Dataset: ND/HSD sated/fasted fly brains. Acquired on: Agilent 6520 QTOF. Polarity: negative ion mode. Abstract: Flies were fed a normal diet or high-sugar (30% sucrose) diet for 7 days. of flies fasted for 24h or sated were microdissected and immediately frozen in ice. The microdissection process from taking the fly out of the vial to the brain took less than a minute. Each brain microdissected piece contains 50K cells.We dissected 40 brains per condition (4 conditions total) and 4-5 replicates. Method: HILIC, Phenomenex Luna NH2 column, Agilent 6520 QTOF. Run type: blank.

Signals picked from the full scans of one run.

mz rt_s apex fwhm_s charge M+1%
417.069 2095 6.2e2 9 - -
1031.977 2096 1.1e3 22 - -
205.160 2096 5.8e2 13 - -
358.877 2097 7.7e2 14 - -
254.902 2097 5.9e2 7 - -
356.992 2098 1.1e3 14 - -
958.972 2098 9.1e2 248 - -
209.066 2098 7.2e2 15 - -
196.905 2098 6.9e2 27 - -
458.831 2098 5.5e2 8 - -
330.981 2099 5.2e2 10 - -
176.930 2100 7.5e2 27 - -
311.906 2101 6.9e2 43 - -
193.055 2102 1.1e3 18 - -
253.020 2102 7.8e2 37 - -
137.935 2103 5.9e2 22 - -
374.855 2103 5.4e2 42 - -
518.848 2104 1.1e3 90 - -
214.910 2104 9.9e2 16 - -
274.879 2104 7.9e2 8 - -
199.168 2105 8.1e2 13 - -
293.891 2105 7.0e2 16 - -
311.902 2105 6.7e2 26 - -
380.903 2106 7.8e2 45 - -
272.878 2106 5.7e2 6 - -
458.828 2107 7.2e2 22 - -
434.972 2107 6.1e2 10 - -
257.923 2109 9.4e2 10 - -
388.813 2109 5.3e2 33 - -
364.889 2110 8.3e2 18 - -
212.077 2110 7.8e2 11 - -
137.938 2110 5.7e2 10 - -
186.973 2111 9.0e2 28 - -
578.816 2111 8.8e2 52 - -
227.203 2111 6.5e2 8 - -
174.056 2111 5.7e2 11 - -
141.015 2112 6.9e2 30 - -
293.893 2112 6.9e2 7 - -
364.892 2114 5.9e2 15 - -
1031.983 2116 6.6e2 12 - -
259.921 2117 8.1e2 68 - -
416.870 2117 5.7e2 18 - -
330.915 2118 7.3e2 44 - -
430.834 2118 6.9e2 21 - -
263.042 2118 5.6e2 18 - -
272.883 2118 5.4e2 8 - -
212.911 2119 7.8e2 7 - -
318.888 2120 9.0e2 56 - -
177.040 2120 8.7e2 20 - -
254.905 2120 7.0e2 15 - -
265.147 2121 8.2e2 59 - -
294.885 2121 6.8e2 7 - -
209.936 2121 6.4e2 42 - -
116.996 2121 5.6e2 16 - -
152.934 2121 5.5e2 21 - -
257.925 2123 1.0e3 16 - -
137.936 2123 6.1e2 33 - -
114.926 2126 9.4e2 55 - -
294.889 2126 6.0e2 4 - -
141.014 2127 7.0e2 15 - -
212.074 2128 9.8e2 24 - -
311.905 2128 7.9e2 14 - -
415.872 2128 5.8e2 34 - -
435.084 2129 1.2e3 20 - -
1031.974 2129 9.9e2 16 - -
807.989 2129 7.8e2 35 - -
794.007 2129 7.5e2 14 - -
399.863 2130 6.0e2 17 - -
177.044 2131 9.9e2 6 - -
199.171 2131 9.6e2 38 - -
293.891 2131 9.6e2 17 - -
227.202 2131 6.6e2 26 - -
214.913 2132 1.2e3 63 - -
356.991 2132 7.9e2 12 - -
364.887 2132 7.9e2 54 - -
253.021 2133 8.2e2 29 - -
356.997 2133 6.5e2 14 - -
958.965 2134 8.0e2 11 - -
272.878 2134 6.7e2 25 - -
274.880 2135 1.1e3 78 - -
263.037 2135 5.8e2 8 - -
177.039 2136 1.1e3 20 - -
311.903 2136 8.0e2 8 - -
314.903 2136 7.9e2 12 - -
354.856 2136 6.2e2 67 - -
458.830 2137 7.2e2 24 - -
374.857 2137 5.3e2 8 - -
235.181 2138 9.9e2 70 - -
294.890 2138 7.7e2 23 - -
417.077 2138 5.2e2 22 - -
212.914 2139 9.7e2 13 - -
176.984 2139 6.6e2 9 - -
173.077 2139 5.8e2 42 - -
119.977 2139 5.6e2 24 - -
287.911 2140 8.5e2 38 - -
536.809 2140 6.2e2 47 - -
193.054 2141 1.3e3 56 - -
293.894 2141 7.1e2 16 - -
275.106 2141 6.2e2 7 - -
174.059 2141 6.2e2 14 - -
176.929 2142 8.3e2 48 - -
135.969 2142 6.2e2 29 - -
129.091 2142 6.2e2 24 - -
356.848 2142 5.3e2 17 - -
311.907 2143 6.4e2 23 - -
1042.043 2144 1.2e3 4 - -
261.058 2144 1.1e3 8 - -
1031.982 2144 1.1e3 18 - -
260.919 2144 6.8e2 90 - -
605.997 2144 5.9e2 45 - -
1035.004 2144 5.7e2 11 - -
281.244 2144 5.5e2 9 - -
119.136 2144 5.5e2 17 - -
500.833 2144 5.3e2 8 - -
227.199 2146 7.8e2 7 - -
205.158 2146 7.7e2 17 - -
212.912 2148 8.5e2 10 - -
380.903 2148 7.0e2 51 - -
314.899 2149 6.2e2 16 - -
176.978 2149 5.9e2 12 - -
256.235 2149 5.2e2 29 - -
254.905 2150 6.7e2 59 - -
173.077 2151 5.9e2 18 - -
165.019 2151 5.6e2 12 - -
253.018 2151 5.3e2 10 - -
257.925 2152 1.0e3 42 - -
293.888 2153 8.5e2 28 - -
500.835 2154 5.2e2 42 - -
134.973 2155 7.8e2 10 - -
275.110 2155 6.1e2 5 - -
594.776 2155 5.5e2 6 - -
415.876 2155 5.4e2 16 - -
256.235 2156 6.4e2 45 - -
356.990 2156 5.9e2 10 - -
412.820 2159 9.4e2 10 - -
287.912 2159 7.2e2 5 - -
259.921 2159 7.2e2 11 - -
138.942 2159 6.2e2 8 - -
209.068 2160 8.7e2 86 - -
192.068 2160 5.9e2 7 - -
235.180 2161 1.1e3 21 - -
430.834 2161 5.5e2 9 - -
435.086 2162 1.1e3 14 - -
352.859 2162 9.7e2 6 - -
177.040 2163 9.8e2 42 - -
356.995 2163 9.0e2 53 - -
434.967 2163 5.6e2 12 - -
417.072 2164 6.5e2 5 - -
416.872 2164 5.3e2 19 - -
578.810 2166 6.6e2 7 - -
176.982 2168 6.6e2 17 - -
265.150 2169 6.0e2 7 - -
121.031 2170 8.9e2 34 - -
152.931 2171 7.1e2 27 - -
354.856 2171 6.2e2 38 - -
199.169 2172 8.5e2 23 - -
253.020 2172 7.2e2 19 - -
259.920 2172 6.0e2 8 - -
294.888 2173 6.7e2 10 - -
314.894 2174 6.3e2 15 - -
388.815 2174 5.2e2 47 - -
257.926 2175 8.9e2 16 - -
195.036 2175 7.1e2 14 - -
794.008 2176 9.9e2 7 - -
261.061 2176 7.8e2 11 - -
380.901 2176 5.9e2 16 - -
119.136 2176 5.8e2 10 - -
209.071 2178 7.2e2 28 - -
263.047 2180 6.4e2 11 - -
294.892 2181 7.0e2 18 - -
293.892 2181 6.3e2 9 - -
458.829 2181 5.5e2 14 - -
457.830 2182 9.5e2 65 - -
235.182 2182 8.3e2 9 - -
287.917 2182 6.5e2 8 - -
152.930 2183 7.5e2 8 - -
380.898 2186 5.7e2 7 - -
415.870 2186 5.2e2 11 - -
233.045 2187 1.2e3 68 - -
121.027 2187 8.5e2 7 - -
272.881 2187 7.5e2 59 - -
259.921 2187 6.8e2 22 - -
330.913 2187 6.6e2 26 - -
536.805 2188 6.4e2 40 - -
271.080 2188 5.5e2 9 - -
227.204 2189 7.1e2 15 - -
364.886 2189 6.6e2 11 - -
137.935 2189 6.3e2 48 - -
199.169 2190 8.8e2 10 - -
457.827 2190 5.9e2 12 - -
1015.979 2191 8.8e2 28 - -
318.885 2191 7.7e2 37 - -
177.041 2192 1.1e3 9 - -
174.060 2192 5.6e2 19 - -
176.977 2192 5.2e2 6 - -
380.904 2194 8.3e2 11 - -
205.157 2194 6.0e2 12 - -
212.912 2196 6.5e2 8 - -
388.818 2197 6.1e2 12 - -
969.005 2197 5.4e2 34 - -
119.975 2198 5.2e2 8 - -
171.140 2199 1.2e3 10 - -
241.217 2201 5.2e2 15 - -
198.954 2202 6.2e2 14 - -
364.892 2202 6.0e2 33 - -
174.057 2202 5.5e2 20 - -
173.077 2202 5.4e2 39 - -
261.063 2203 6.2e2 10 - -
257.926 2207 8.2e2 8 - -
294.886 2208 6.4e2 15 - -
366.887 2208 5.4e2 11 - -
380.907 2210 5.5e2 6 - -
314.899 2210 5.5e2 7 - -
283.263 2211 1.3e3 40 - -
176.928 2211 7.6e2 35 - -
272.885 2211 7.0e2 8 - -
